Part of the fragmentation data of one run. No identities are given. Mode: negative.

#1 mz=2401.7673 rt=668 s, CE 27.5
(279.2331) 100 | (280.2364) 8 | (283.2643) 34 | (284.2675) 2 | (508.3419) 6 | (770.5715) 49 | (771.5755) 10.

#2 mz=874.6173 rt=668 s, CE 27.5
(89.0251) 100 | (91.9772) 5 | (279.2330) 23 | (283.2650) 8 | (412.9233) 2.

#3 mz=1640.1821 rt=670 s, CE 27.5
(259.2424) 5 | (279.2026) 5 | (279.2332) 100 | (283.2361) 6 | (283.2646) 69 | (303.2335) 81 | (508.3412) 15 | (770.5713) 36 | (793.6234) 10 | (794.5753) 27.

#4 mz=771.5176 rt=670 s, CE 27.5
(91.9756) 4 | (168.0444) 5 | (224.0693) 3 | (279.2331) 100 | (280.2365) 68 | (283.2643) 36 | (284.2677) 25 | (509.3481) 2.

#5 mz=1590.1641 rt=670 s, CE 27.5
(110.6630) 13 | (176.6475) 17 | (204.9754) 15 | (245.4948) 18 | (279.2329) 95 | (281.2482) 100 | (282.2510) 27 | (569.3065) 28 | (883.8063) 26.

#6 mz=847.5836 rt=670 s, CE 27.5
(61.9883) 100 | (91.9756) 39 | (113.8944) 9 | (279.2324) 20 | (280.2361) 12 | (291.8077) 8 | (292.9163) 8 | (491.5822) 9 | (553.1013) 9 | (750.8497) 9.

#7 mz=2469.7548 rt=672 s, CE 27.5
(172.1679) 8 | (241.5127) 11 | (262.7045) 11 | (279.2322) 100 | (283.2644) 28 | (352.7710) 12 | (673.6896) 14 | (770.5720) 49 | (1933.8104) 26.

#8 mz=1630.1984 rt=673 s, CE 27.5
(279.2329) 100 | (280.2366) 12 | (283.2651) 33 | (284.2673) 11 | (340.6728) 11 | (429.0966) 11 | (472.5141) 10 | (719.4606) 10 | (770.5769) 22 | (771.5761) 16.

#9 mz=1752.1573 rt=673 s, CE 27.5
(124.1289) 39 | (141.5380) 46 | (168.6227) 53 | (247.7165) 57 | (249.6928) 58 | (377.9085) 68 | (520.0261) 74 | (970.2632) 85 | (1065.4634) 100.

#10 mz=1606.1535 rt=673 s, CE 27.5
(171.7492) 17 | (279.2325) 100 | (282.3930) 15 | (283.2644) 33 | (447.7427) 19 | (576.7568) 20 | (770.5781) 47 | (1016.2053) 21 | (1196.1011) 22 | (1339.8511) 26.

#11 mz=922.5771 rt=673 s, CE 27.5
(91.9722) 67 | (91.9784) 100 | (102.9883) 31 | (108.9197) 32 | (112.9876) 99 | (452.9683) 40 | (513.9515) 34 | (559.7321) 38 | (615.8502) 45 | (852.3783) 36.

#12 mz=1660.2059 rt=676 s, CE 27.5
(189.2026) 52 | (279.2315) 55 | (398.3969) 61 | (399.2335) 60 | (430.9621) 68 | (557.3394) 62 | (1076.0095) 76 | (1217.1331) 70 | (1268.9478) 76 | (1343.1210) 100.

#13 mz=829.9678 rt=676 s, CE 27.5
(168.0440) 3 | (279.2332) 100 | (283.2643) 33 | (508.3409) 4 | (770.5706) 6.

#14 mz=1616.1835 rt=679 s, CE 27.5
(168.0444) 2 | (279.2330) 100 | (283.2642) 33 | (508.3414) 6 | (770.5710) 35.

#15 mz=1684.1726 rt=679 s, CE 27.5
(279.2328) 100 | (280.2364) 14 | (283.2641) 38 | (320.0062) 14 | (639.0620) 15 | (730.3094) 15 | (770.5666) 20 | (771.5865) 16 | (914.2760) 17 | (1096.7369) 22.

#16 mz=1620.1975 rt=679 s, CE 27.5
(259.2424) 11 | (279.2339) 62 | (280.2369) 65 | (281.2404) 19 | (283.2648) 82 | (284.2687) 18 | (303.2326) 100 | (744.7515) 10 | (766.5338) 41 | (772.5787) 19.

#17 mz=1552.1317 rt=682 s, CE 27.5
(140.0124) 3 | (229.5714) 3 | (283.2642) 49 | (287.7834) 3 | (303.1990) 6 | (303.2331) 100 | (480.3112) 8 | (741.8210) 3 | (766.5385) 16 | (1184.7601) 4.

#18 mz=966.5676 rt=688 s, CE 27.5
(91.9756) 10 | (112.9872) 100 | (180.9734) 2 | (279.2331) 3 | (960.5025) 2.

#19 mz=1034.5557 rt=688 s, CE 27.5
(91.9775) 9 | (112.9871) 100 | (180.9743) 6 | (183.1946) 3 | (281.0326) 3 | (323.1068) 3 | (451.7592) 3 | (547.5650) 3 | (931.8284) 3.

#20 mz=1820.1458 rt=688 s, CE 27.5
(133.0025) 39 | (148.5259) 40 | (154.1119) 46 | (445.7916) 71 | (711.6721) 77 | (1302.4608) 82 | (1393.7726) 100 | (1624.3527) 82.

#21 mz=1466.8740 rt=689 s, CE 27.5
(147.0116) 31 | (202.1931) 26 | (272.0804) 31 | (296.0313) 27 | (306.0833) 100 | (630.8220) 32 | (853.1055) 32 | (1466.8553) 76.

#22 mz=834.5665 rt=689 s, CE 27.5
(91.9734) 21 | (259.2438) 13 | (279.2339) 10 | (280.2368) 11 | (281.2414) 9 | (283.2668) 40 | (284.2700) 6 | (303.2335) 100 | (327.2343) 19 | (621.3683) 7.

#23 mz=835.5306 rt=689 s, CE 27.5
(91.9738) 87 | (283.2661) 34 | (284.2675) 27 | (303.2325) 100 | (304.2368) 75 | (327.2325) 26 | (328.2352) 31 | (335.1297) 26 | (596.6578) 25 | (597.8503) 29.

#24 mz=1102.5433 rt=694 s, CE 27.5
(90.8827) 8 | (91.9749) 43 | (112.9871) 100 | (151.1552) 8 | (180.9751) 10 | (248.9612) 9 | (329.9373) 9 | (850.4223) 9.

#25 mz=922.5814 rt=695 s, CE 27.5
(78.9546) 13 | (83.0376) 12 | (91.9779) 40 | (112.9871) 100 | (116.0256) 13 | (127.1687) 15 | (170.0703) 13 | (313.3609) 13.

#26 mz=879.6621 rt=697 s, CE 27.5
(78.9596) 14 | (91.0752) 7 | (91.9762) 12 | (168.0439) 46 | (278.1711) 5 | (279.2318) 5 | (280.2364) 8 | (283.2647) 7 | (329.2500) 9 | (819.6384) 100.

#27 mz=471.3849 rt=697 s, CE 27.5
(52.3780) 4 | (55.5618) 4 | (66.3582) 5 | (91.9760) 21 | (115.7238) 4 | (130.4287) 4 | (169.2443) 4 | (195.4206) 4 | (293.8950) 5 | (471.3843) 100.

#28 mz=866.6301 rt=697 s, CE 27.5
(91.9747) 12 | (287.2753) 3 | (331.2645) 100 | (474.3355) 5 | (492.3451) 9 | (806.6098) 7.

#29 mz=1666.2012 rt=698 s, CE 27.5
(279.2333) 100 | (283.2647) 61 | (292.0194) 10 | (295.0638) 9 | (329.2491) 55 | (349.0690) 10 | (770.5745) 37 | (820.5840) 19 | (1046.9696) 12 | (1207.4033) 13.

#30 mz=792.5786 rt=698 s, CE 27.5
(91.9740) 40 | (241.2182) 31 | (255.2330) 100 | (269.2484) 61 | (275.9828) 12 | (283.2651) 23 | (511.5916) 12 | (571.5078) 11.

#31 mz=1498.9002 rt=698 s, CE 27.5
(196.1485) 51 | (237.7481) 46 | (270.0698) 46 | (273.1909) 54 | (306.0818) 100 | (509.1673) 50 | (608.0847) 49 | (1498.9001) 81.

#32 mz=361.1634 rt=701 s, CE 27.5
(67.8848) 8 | (71.0142) 10 | (91.9722) 17 | (91.9785) 24 | (212.1198) 10 | (221.1552) 67 | (236.1060) 100 | (266.3048) 9 | (293.1772) 31.

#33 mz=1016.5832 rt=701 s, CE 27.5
(91.9736) 11 | (112.9872) 100 | (180.9743) 3 | (450.4706) 3 | (921.2652) 3 | (1011.9870) 3.

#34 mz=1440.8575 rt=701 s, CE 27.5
(306.0840) 100 | (450.7998) 23 | (528.9105) 25 | (548.3461) 21 | (758.0003) 28 | (795.2100) 24 | (1133.7554) 31 | (1440.8458) 69.

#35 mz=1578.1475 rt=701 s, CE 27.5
(116.2450) 4 | (134.1118) 5 | (265.1185) 6 | (279.2332) 100 | (280.2362) 15 | (283.2645) 26 | (284.2662) 12 | (499.9771) 9.

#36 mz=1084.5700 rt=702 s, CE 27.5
(91.9773) 41 | (101.0481) 6 | (101.9876) 6 | (112.9871) 100 | (753.3403) 8.

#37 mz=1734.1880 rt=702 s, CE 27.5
(143.4768) 41 | (174.5862) 48 | (193.7516) 52 | (309.2703) 65 | (405.6530) 75 | (981.8997) 78 | (1131.9792) 91 | (1148.0582) 87 | (1355.6658) 100 | (1614.6458) 97.

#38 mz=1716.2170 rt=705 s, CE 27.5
(283.2645) 59 | (284.2688) 7 | (285.2583) 26 | (329.2487) 100 | (330.2520) 17 | (508.3416) 16 | (509.3465) 5 | (820.5870) 34 | (821.5841) 19 | (1635.2943) 4.

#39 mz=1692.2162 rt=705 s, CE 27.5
(283.2639) 78 | (285.2584) 20 | (305.2486) 100 | (329.2486) 72 | (493.1600) 7 | (508.3395) 13 | (626.5568) 8 | (796.5902) 27 | (820.5812) 29 | (1644.1648) 9.

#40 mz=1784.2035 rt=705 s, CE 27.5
(221.8966) 52 | (235.3551) 56 | (245.9420) 53 | (283.2654) 67 | (287.3216) 56 | (310.9232) 59 | (329.2488) 100 | (355.3665) 79 | (484.1001) 78 | (972.9918) 81.

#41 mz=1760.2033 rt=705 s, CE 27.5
(173.9973) 40 | (176.6296) 36 | (195.9295) 41 | (305.2493) 92 | (329.2486) 100 | (713.4764) 63 | (896.8022) 62 | (972.5322) 60 | (1098.0895) 71 | (1733.3658) 65.

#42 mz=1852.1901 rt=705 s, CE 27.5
(153.9465) 59 | (188.0611) 64 | (222.5555) 60 | (329.2507) 79 | (335.1000) 86 | (600.5487) 85 | (713.2036) 81 | (973.4276) 86 | (1113.7172) 92 | (1170.6646) 100.

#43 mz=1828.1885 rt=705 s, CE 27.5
(244.8302) 64 | (316.9657) 74 | (328.5317) 80 | (388.8424) 81 | (409.6784) 69 | (413.3075) 88 | (553.9333) 91 | (882.2704) 95 | (1152.7247) 100 | (1277.7842) 89.

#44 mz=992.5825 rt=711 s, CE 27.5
(82.0566) 5 | (91.9738) 17 | (112.9871) 100 | (512.3655) 5 | (770.1907) 6.

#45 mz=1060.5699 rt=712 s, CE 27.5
(77.0456) 6 | (91.9719) 17 | (91.9780) 22 | (112.9870) 100 | (450.8175) 8 | (686.9016) 8.

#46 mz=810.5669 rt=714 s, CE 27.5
(91.9756) 12 | (259.2433) 10 | (274.9940) 3 | (279.2332) 7 | (303.2332) 100 | (524.3362) 6 | (692.6907) 3 | (712.4179) 3 | (776.9265) 3 | (810.5698) 7.

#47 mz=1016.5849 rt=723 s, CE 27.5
(83.1119) 10 | (90.0400) 9 | (91.9718) 24 | (91.9783) 51 | (112.9869) 100 | (157.1819) 9 | (283.2679) 12 | (367.3077) 10 | (408.8155) 10 | (866.5648) 11.

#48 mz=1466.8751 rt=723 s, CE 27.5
(103.0736) 29 | (105.1419) 27 | (134.1623) 30 | (224.2702) 30 | (306.0840) 79 | (1018.8037) 35 | (1159.8046) 44 | (1466.8545) 100.

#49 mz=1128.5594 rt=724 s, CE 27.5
(91.9725) 19 | (91.9782) 19 | (112.9871) 100 | (173.0506) 9 | (180.9745) 8 | (186.8118) 9 | (219.0423) 8 | (282.3505) 10 | (301.3178) 9 | (464.7310) 12.

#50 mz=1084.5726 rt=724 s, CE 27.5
(91.9722) 22 | (91.9782) 26 | (112.8983) 11 | (112.9872) 100 | (170.0935) 11 | (236.2363) 10 | (242.8034) 10 | (263.1282) 12 | (455.7933) 11 | (525.0817) 11.

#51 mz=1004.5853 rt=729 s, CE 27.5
(91.9716) 33 | (91.9778) 54 | (112.9873) 100 | (146.8460) 19 | (259.9235) 18 | (414.9697) 20 | (419.8944) 19 | (779.9496) 18 | (894.4670) 21.

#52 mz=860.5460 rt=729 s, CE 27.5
(90.0238) 7 | (91.9737) 32 | (112.9878) 9 | (283.2639) 56 | (285.2595) 28 | (329.2487) 100 | (349.2123) 10 | (403.0436) 9 | (480.3061) 12.

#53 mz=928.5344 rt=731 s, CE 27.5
(69.0621) 14 | (91.9731) 79 | (112.9870) 28 | (200.0515) 20 | (283.2649) 73 | (329.2495) 100 | (578.9655) 22 | (792.5543) 34 | (890.5714) 21.

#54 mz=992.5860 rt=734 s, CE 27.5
(85.9241) 11 | (91.9767) 66 | (109.0190) 14 | (112.9873) 100 | (222.9805) 14 | (233.9729) 12 | (327.0116) 13 | (906.9932) 16.

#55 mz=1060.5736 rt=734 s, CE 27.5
(91.9711) 27 | (91.9766) 61 | (112.9871) 100 | (133.0852) 14 | (404.8067) 16 | (551.0812) 16 | (836.4106) 15.

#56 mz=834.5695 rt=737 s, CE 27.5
(85.8846) 12 | (91.9728) 36 | (91.9791) 25 | (283.2413) 12 | (285.2586) 43 | (329.2489) 100 | (391.0982) 11 | (497.8332) 12 | (522.3213) 15 | (834.5623) 14.

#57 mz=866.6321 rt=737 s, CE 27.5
(91.9741) 35 | (219.2765) 10 | (303.2329) 100 | (304.8812) 10 | (357.2811) 30 | (415.1624) 11 | (520.3761) 25 | (634.0293) 10 | (662.8121) 12 | (806.6024) 15.

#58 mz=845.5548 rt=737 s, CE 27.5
(91.9760) 20 | (225.2096) 5 | (279.2329) 100 | (280.2368) 56 | (284.2462) 7 | (297.2805) 26 | (298.2824) 20 | (327.2336) 12 | (328.2365) 11 | (785.5956) 9.

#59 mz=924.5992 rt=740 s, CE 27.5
(74.0925) 16 | (88.8684) 15 | (91.9756) 100 | (112.9872) 73 | (113.0786) 18 | (215.8843) 21 | (344.0582) 21 | (400.9779) 23 | (706.5028) 20.

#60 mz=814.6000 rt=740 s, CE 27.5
(91.9755) 35 | (267.1284) 9 | (279.2331) 100 | (371.2198) 8 | (381.7677) 8 | (417.7257) 9 | (446.9996) 8 | (492.3431) 14 | (518.0178) 9 | (790.4468) 9.

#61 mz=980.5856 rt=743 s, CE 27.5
(91.9730) 49 | (112.9871) 100 | (156.8759) 14 | (165.8750) 14.

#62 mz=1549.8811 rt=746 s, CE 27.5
(158.0469) 13 | (303.2342) 12 | (306.0828) 68 | (307.0867) 9 | (328.0638) 30 | (971.7145) 10 | (1173.7947) 11 | (1174.7930) 25 | (1480.8800) 19 | (1481.8933) 100.

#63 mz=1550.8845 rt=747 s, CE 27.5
(303.2348) 24 | (306.0841) 46 | (307.0852) 17 | (328.0664) 31 | (434.0677) 12 | (493.4496) 12 | (534.5497) 13 | (1089.6825) 14 | (1168.0125) 15 | (1482.8877) 100.

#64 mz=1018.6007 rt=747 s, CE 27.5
(91.9776) 22 | (112.9872) 100 | (121.1020) 6 | (237.9612) 7 | (290.0821) 7 | (312.7225) 8 | (460.8801) 8 | (615.5198) 8 | (623.2854) 6 | (914.6929) 7.

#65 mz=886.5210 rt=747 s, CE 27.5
(91.9774) 35 | (259.2428) 6 | (303.2333) 100 | (331.2649) 7 | (364.2419) 6 | (464.3157) 13 | (507.0596) 6 | (703.9067) 7 | (750.5414) 16 | (758.5565) 6.

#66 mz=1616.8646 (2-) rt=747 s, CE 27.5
(295.8165) 6 | (306.0833) 22 | (328.0638) 12 | (466.6947) 7 | (739.0660) 7 | (741.2542) 6 | (1106.6404) 7 | (1173.8030) 25 | (1480.8883) 100 | (1481.8837) 11.

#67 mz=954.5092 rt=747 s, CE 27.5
(91.9743) 35 | (112.9875) 10 | (303.2330) 100 | (644.9326) 9 | (649.5217) 9 | (670.0823) 9 | (728.2338) 10 | (750.5486) 25 | (837.6579) 9 | (838.8963) 9.

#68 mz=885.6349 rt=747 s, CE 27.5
(91.9772) 79 | (234.9097) 26 | (283.2646) 27 | (284.2676) 35 | (303.2323) 24 | (331.2645) 57 | (332.2675) 100 | (333.2710) 48 | (543.7301) 24 | (765.8090) 30.

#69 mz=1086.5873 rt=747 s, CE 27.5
(91.9714) 20 | (91.9775) 41 | (112.9872) 100 | (180.9742) 10 | (253.1000) 9 | (317.9845) 9 | (318.3489) 10 | (438.5072) 11 | (722.9553) 10 | (1077.6125) 11.

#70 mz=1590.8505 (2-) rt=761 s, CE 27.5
(306.0823) 25 | (328.0639) 17 | (942.9967) 6 | (944.7020) 8 | (1049.8765) 6 | (1147.7878) 22 | (1454.8788) 100 | (1455.8698) 12 | (1498.8632) 10 | (1803.7947) 8.

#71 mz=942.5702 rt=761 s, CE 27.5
(91.9743) 37 | (112.9872) 100 | (129.0626) 7 | (144.1052) 8.

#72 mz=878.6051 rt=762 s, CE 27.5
(71.9121) 11 | (73.9923) 10 | (91.9767) 56 | (95.0692) 12 | (378.8501) 14 | (784.9965) 14 | (878.6100) 100.

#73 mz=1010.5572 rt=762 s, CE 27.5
(91.9770) 32 | (108.9985) 8 | (112.9872) 100 | (675.3138) 10 | (717.8216) 12 | (733.1820) 9 | (758.6810) 10.

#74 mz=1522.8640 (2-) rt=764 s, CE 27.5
(306.0828) 24 | (328.0656) 12 | (944.7014) 4 | (1147.7784) 17 | (1454.5000) 3 | (1454.8741) 100 | (1455.2466) 3 | (1455.8805) 6 | (1476.8627) 6 | (2602.5557) 3.

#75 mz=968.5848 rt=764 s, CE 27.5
(91.9727) 13 | (91.9789) 12 | (97.0554) 6 | (112.9872) 100 | (603.7565) 6 | (727.1884) 6.

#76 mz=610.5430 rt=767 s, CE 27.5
(80.0634) 35 | (90.0066) 37 | (91.9721) 86 | (91.9781) 100 | (104.0542) 36 | (122.9622) 44 | (211.2559) 42 | (420.8829) 40 | (515.1389) 42.

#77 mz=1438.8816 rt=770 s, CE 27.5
(204.2481) 90 | (290.0883) 95 | (326.8611) 80 | (552.4211) 93 | (566.7161) 100 | (603.4052) 100.

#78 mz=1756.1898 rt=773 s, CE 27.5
(281.2465) 72 | (281.9592) 59 | (355.9719) 87 | (435.5959) 71 | (514.6436) 100 | (554.4329) 74 | (675.7354) 78 | (675.8510) 75 | (771.3430) 80 | (1029.0481) 81.

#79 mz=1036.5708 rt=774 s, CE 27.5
(91.9730) 9 | (91.9787) 9 | (112.9871) 100 | (177.1656) 4 | (180.9739) 8 | (870.9356) 5.

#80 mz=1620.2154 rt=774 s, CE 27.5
(281.2175) 5 | (281.2489) 100 | (282.2526) 22 | (283.2646) 42 | (284.2684) 8 | (508.3395) 8 | (509.3401) 3 | (772.5842) 22 | (773.5914) 23 | (1205.9363) 3.

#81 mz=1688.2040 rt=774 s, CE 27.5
(142.9718) 22 | (193.4284) 23 | (231.1840) 21 | (245.8157) 23 | (267.3005) 28 | (281.2486) 100 | (283.2645) 42 | (403.6821) 29 | (453.9856) 39 | (758.5669) 32.

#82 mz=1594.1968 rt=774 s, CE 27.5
(255.2328) 68 | (281.2495) 77 | (283.2640) 100 | (355.0535) 27 | (587.5867) 27 | (618.9262) 29 | (744.6110) 33 | (746.5711) 52 | (869.0436) 27 | (1398.5482) 37.

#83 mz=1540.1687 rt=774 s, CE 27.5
(169.2052) 12 | (173.0382) 13 | (179.9605) 12 | (265.4790) 15 | (303.2331) 100 | (634.0636) 12 | (752.5601) 16 | (932.1365) 15 | (1392.9885) 18.

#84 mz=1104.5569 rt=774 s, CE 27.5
(91.9733) 32 | (91.9795) 17 | (112.9870) 100 | (180.9739) 32 | (248.9617) 11 | (328.2042) 11 | (450.7046) 11 | (761.1849) 10 | (806.6056) 11 | (845.4098) 12.

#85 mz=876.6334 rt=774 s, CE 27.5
(89.0251) 100 | (91.9750) 41 | (276.0334) 8 | (281.2489) 31 | (283.2661) 15 | (315.0168) 9.

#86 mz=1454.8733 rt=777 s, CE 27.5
(103.0727) 13 | (158.0469) 23 | (306.0836) 85 | (548.2527) 16 | (637.3486) 14 | (794.9829) 14 | (801.0456) 15 | (1147.7881) 21 | (1454.8730) 100.

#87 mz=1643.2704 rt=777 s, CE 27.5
(168.0440) 14 | (281.2488) 14 | (283.2652) 5 | (695.6901) 3 | (732.1249) 4 | (795.6397) 100 | (796.6424) 76 | (1312.3611) 4 | (1316.1530) 3 | (1586.6603) 4.

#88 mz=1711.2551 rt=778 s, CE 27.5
(163.7531) 9 | (172.9441) 8 | (251.8094) 9 | (280.1549) 8 | (381.8250) 11 | (456.3043) 11 | (637.9702) 12 | (694.3299) 12 | (795.6417) 100 | (1087.6763) 14.

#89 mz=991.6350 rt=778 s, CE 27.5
(91.9763) 18 | (112.9872) 100 | (165.9544) 4 | (179.2144) 4 | (386.7855) 4 | (512.7505) 4 | (795.6395) 18.

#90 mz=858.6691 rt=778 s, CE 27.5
(78.9596) 9 | (91.9716) 10 | (91.9782) 18 | (168.0437) 24 | (169.0477) 5 | (281.2489) 100 | (309.2804) 51 | (335.2946) 5 | (797.6473) 9 | (798.6497) 61.

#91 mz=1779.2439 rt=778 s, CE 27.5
(205.1064) 17 | (245.1117) 19 | (258.4609) 19 | (282.4860) 21 | (517.6235) 29 | (633.6438) 26 | (730.4609) 27 | (795.6389) 100 | (796.6383) 51 | (858.5130) 34.

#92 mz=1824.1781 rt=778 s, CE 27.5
(128.6173) 52 | (166.2770) 49 | (177.2685) 45 | (180.9751) 77 | (201.0513) 56 | (216.5749) 60 | (444.6764) 78 | (649.8948) 88 | (1004.0238) 100 | (1089.7244) 96.

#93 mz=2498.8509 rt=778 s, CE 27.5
(210.5121) 28 | (217.9748) 32 | (320.9300) 34 | (354.2232) 36 | (553.4536) 37 | (795.6365) 100 | (1093.4172) 43 | (1159.4296) 43.

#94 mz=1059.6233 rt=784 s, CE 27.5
(91.9736) 27 | (112.9871) 100 | (121.8724) 5 | (169.8010) 6 | (180.9747) 8 | (357.8960) 5 | (520.1314) 6.

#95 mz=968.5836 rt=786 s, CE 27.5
(91.9776) 8 | (112.9871) 100 | (180.9747) 3 | (226.7490) 2 | (228.1869) 2 | (417.0191) 2 | (418.7430) 3 | (503.3936) 3.

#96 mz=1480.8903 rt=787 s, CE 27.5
(154.0540) 23 | (252.1774) 26 | (306.0824) 87 | (459.1649) 24 | (577.4315) 31 | (603.4889) 27 | (701.3264) 25 | (739.6102) 28 | (1065.6277) 29 | (1480.8809) 100.

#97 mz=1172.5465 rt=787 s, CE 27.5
(91.9763) 30 | (112.9871) 100 | (180.9739) 12 | (232.7734) 9 | (248.9611) 22 | (760.5493) 8 | (819.9078) 10 | (920.0464) 10 | (932.6699) 9 | (1016.2523) 10.

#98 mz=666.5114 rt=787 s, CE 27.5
(78.9596) 11 | (88.0296) 10 | (91.9724) 21 | (91.9782) 20 | (152.9971) 41 | (223.8871) 11 | (241.2183) 100 | (288.2933) 35 | (306.7997) 11 | (377.2100) 13.

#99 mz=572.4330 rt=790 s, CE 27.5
(91.9732) 36 | (355.0630) 9 | (517.6258) 11 | (572.4315) 100.

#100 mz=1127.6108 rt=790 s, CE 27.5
(89.7075) 15 | (91.9740) 95 | (112.9869) 100 | (143.2520) 15 | (251.4863) 17 | (970.1220) 18.

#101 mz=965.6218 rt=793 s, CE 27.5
(89.0331) 7 | (91.9755) 39 | (112.9873) 100 | (140.0138) 7 | (202.8442) 8 | (475.0947) 8 | (888.4312) 8.

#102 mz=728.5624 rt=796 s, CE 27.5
(91.9757) 3 | (279.2332) 100 | (448.3215) 4 | (466.3304) 10 | (728.5602) 3.

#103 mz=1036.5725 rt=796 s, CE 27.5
(91.9726) 24 | (91.9789) 14 | (94.1265) 7 | (112.9872) 100 | (133.0182) 6 | (384.0421) 7 | (520.7340) 8 | (901.2009) 8.

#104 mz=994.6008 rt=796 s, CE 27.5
(73.7906) 9 | (78.2042) 8 | (81.5605) 8 | (91.9737) 38 | (107.6773) 9 | (112.9872) 100 | (150.4810) 8 | (164.6363) 8 | (197.0495) 9 | (322.4128) 9.

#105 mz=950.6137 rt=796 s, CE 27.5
(91.9753) 59 | (112.9105) 15 | (112.9872) 100 | (218.2725) 16 | (500.9886) 17 | (676.5493) 18.

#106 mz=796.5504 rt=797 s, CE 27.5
(91.9717) 9 | (91.9779) 13 | (118.1170) 3 | (168.0447) 5 | (212.8244) 4 | (248.9923) 4 | (279.2330) 100 | (388.6584) 5 | (466.3282) 9 | (728.5563) 7.

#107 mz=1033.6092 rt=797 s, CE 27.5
(91.9728) 27 | (91.9790) 14 | (112.9870) 100 | (161.7986) 8 | (180.9738) 13.

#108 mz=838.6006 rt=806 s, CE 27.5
(91.9751) 26 | (100.1306) 5 | (270.0554) 5 | (331.2650) 100 | (399.2700) 7.

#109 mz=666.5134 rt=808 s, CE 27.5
(78.9596) 15 | (91.9734) 25 | (152.9971) 52 | (241.2177) 100 | (288.2928) 31 | (377.2094) 18 | (395.2195) 10 | (397.1325) 10 | (479.7459) 8 | (642.0105) 8.

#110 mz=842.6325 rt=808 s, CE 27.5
(91.9741) 100 | (184.8044) 21 | (305.2490) 96 | (339.2373) 29.

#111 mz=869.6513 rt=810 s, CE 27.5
(61.9883) 100 | (75.0470) 9 | (91.9769) 40 | (136.9132) 12 | (147.8349) 10 | (187.0947) 12 | (359.2972) 25 | (360.2982) 24 | (556.4968) 11 | (864.5000) 13.

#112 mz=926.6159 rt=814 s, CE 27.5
(91.9756) 47 | (112.9869) 100 | (123.8836) 10 | (152.1566) 9 | (152.9542) 10 | (295.2952) 11 | (471.5656) 13.

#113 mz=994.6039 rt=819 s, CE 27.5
(91.9716) 15 | (91.9779) 24 | (99.9795) 8 | (112.9869) 100 | (116.0613) 9 | (231.0102) 8 | (262.0480) 8 | (442.5242) 8 | (548.4747) 8 | (590.3773) 8.

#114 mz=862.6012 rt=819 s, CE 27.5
(91.9729) 97 | (91.9790) 51 | (183.9124) 22 | (231.7683) 30 | (283.2434) 50 | (303.2327) 96 | (324.0278) 23 | (327.2341) 100.

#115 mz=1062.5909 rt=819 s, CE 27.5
(88.8810) 8 | (91.9763) 51 | (112.9872) 100 | (154.9540) 9 | (344.0413) 11 | (376.9001) 10 | (445.4355) 10 | (578.8254) 10 | (1012.4359) 11.

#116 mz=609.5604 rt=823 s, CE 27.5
(70.9435) 20 | (91.9745) 100 | (117.1199) 22 | (120.0695) 24 | (228.7465) 24 | (263.2137) 29 | (299.8272) 25 | (547.2472) 24.

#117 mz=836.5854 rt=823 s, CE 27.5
(91.9729) 14 | (91.9791) 8 | (259.2441) 8 | (263.8004) 5 | (296.8687) 4 | (303.2332) 100 | (400.1679) 4 | (403.6589) 5 | (496.7129) 5 | (550.3553) 5.

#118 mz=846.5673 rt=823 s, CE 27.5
(91.9723) 24 | (91.9782) 22 | (134.9574) 13 | (281.2485) 54 | (285.2599) 34 | (297.2810) 14 | (329.2491) 100 | (466.3270) 16 | (551.4962) 15 | (696.4927) 14.

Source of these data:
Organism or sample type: Mus musculus
Acquired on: Thermo Q Exactive Orbitrap
Material: blood plasma
Medium: high-fat diet
Treatment: dimethyl fumarate
Sample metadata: diet: HFD; sample source: Plasma
Study: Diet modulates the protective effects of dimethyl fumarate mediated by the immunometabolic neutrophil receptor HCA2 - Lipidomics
